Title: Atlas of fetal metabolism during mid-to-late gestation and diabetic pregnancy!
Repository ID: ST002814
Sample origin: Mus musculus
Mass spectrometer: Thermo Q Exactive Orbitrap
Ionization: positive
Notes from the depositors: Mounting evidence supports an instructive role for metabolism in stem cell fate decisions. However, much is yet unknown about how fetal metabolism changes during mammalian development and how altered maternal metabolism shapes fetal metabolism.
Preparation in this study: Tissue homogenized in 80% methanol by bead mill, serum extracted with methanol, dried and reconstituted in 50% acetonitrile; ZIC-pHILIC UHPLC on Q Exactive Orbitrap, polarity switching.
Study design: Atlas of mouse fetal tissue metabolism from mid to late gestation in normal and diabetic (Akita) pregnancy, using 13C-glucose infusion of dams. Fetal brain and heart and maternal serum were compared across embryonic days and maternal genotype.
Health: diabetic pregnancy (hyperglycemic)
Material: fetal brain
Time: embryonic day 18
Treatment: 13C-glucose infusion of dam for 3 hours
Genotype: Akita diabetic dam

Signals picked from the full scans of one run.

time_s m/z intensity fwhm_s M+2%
538 522.2022 7.5e4 25 -
538 422.9779 7.0e4 12 -
538 522.0407 6.0e4 15 -
538 230.1398 5.1e4 299 -
538 545.9859 4.8e4 12 -
538 465.0774 4.6e4 15 -
538 212.1355 4.0e4 43 -
538 305.1085 3.5e4 21 -
538 308.2347 3.0e4 31 -
538 403.0035 2.9e4 12 -
538 380.1574 2.9e4 22 -
538 203.0410 2.9e4 15 -
538 646.1940 1.9e4 19 -
538 182.0812 1.9e4 38 -
538 84.0441 1.7e4 34 -
538 248.0525 1.5e4 15 -
541 335.0730 1.6e5 18 -
541 248.0873 1.0e5 18 -
541 194.1175 9.4e4 230 -
541 106.0502 7.2e4 21 -
541 476.0922 4.6e4 15 -
541 212.0543 4.4e4 46 -
541 381.0216 3.9e4 12 -
541 158.0811 3.6e4 210 -
541 308.1502 3.5e4 28 -
541 308.0722 3.4e4 31 -
541 179.0484 3.2e4 40 -
541 160.0968 3.1e4 176 -
541 386.1459 2.8e4 15 -
541 311.0993 1.9e4 19 -
541 247.0475 1.9e4 15 -
541 279.1009 1.7e4 31 -
541 247.0934 1.6e4 21 -
541 190.1185 1.6e4 15 -
541 235.1689 1.5e4 35 -
541 77.0220 1.3e4 12 -
544 310.0863 2.2e5 41 -
544 256.1023 2.1e5 22 -
544 76.0399 2.0e5 31 -
544 233.1128 1.1e5 15 -
